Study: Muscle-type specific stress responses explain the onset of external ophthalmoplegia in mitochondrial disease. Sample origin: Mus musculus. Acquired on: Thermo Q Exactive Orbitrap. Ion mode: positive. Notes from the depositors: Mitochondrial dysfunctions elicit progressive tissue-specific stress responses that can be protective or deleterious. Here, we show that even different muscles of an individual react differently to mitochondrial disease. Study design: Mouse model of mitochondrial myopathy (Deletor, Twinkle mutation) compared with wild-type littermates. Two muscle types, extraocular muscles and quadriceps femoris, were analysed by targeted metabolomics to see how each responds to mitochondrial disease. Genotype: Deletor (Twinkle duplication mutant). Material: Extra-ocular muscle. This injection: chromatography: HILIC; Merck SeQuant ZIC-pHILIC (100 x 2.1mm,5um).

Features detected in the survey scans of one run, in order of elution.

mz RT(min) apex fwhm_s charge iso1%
381.994 13.23 1.2e5 12 - -
128.943 13.23 1.2e5 18 - -
403.976 13.23 9.9e4 12 - -
144.927 13.25 1.4e6 12 - -
268.893 13.25 3.6e5 50 - -
58.065 13.25 2.4e5 32 - -
212.212 13.25 1.7e5 128 - -
136.950 13.25 1.3e5 6 - -
262.913 13.25 1.1e5 11 - -
128.915 13.27 2.1e5 33 - -
156.948 13.27 1.4e5 14 - -
320.904 13.27 1.3e5 29 - -
240.033 13.27 1.2e5 43 - -
302.905 13.27 1.0e5 13 - -
487.868 13.27 8.9e4 30 - -
260.197 13.31 3.4e5 16 - -
376.849 13.33 3.7e5 11 - -
206.909 13.33 9.0e4 11 - -
204.913 13.35 1.6e6 12 - -
270.885 13.35 1.2e6 11 - -
310.877 13.35 1.0e6 11 - -
205.947 13.35 2.9e5 9 - -
166.916 13.35 1.4e5 12 - -
128.945 13.35 1.4e5 48 - -
354.867 13.35 1.3e5 8 - -
438.848 13.35 1.1e5 8 - -
261.131 13.35 9.7e4 56 - -
142.939 13.37 1.6e6 11 - -
61.040 13.37 5.0e5 171 - -
183.965 13.37 4.6e5 11 - -
205.155 13.37 3.4e5 16 - -
137.984 13.37 2.2e5 46 - -
284.879 13.37 1.4e5 8 - -
78.956 13.41 9.4e5 8 - -
286.859 13.41 1.2e5 9 - -
180.895 13.41 1.0e5 11 - -
326.851 13.41 9.8e4 12 - -
220.887 13.43 9.9e4 20 - -
83.060 13.45 2.0e6 15 - -
564.839 13.45 1.1e5 22 - -
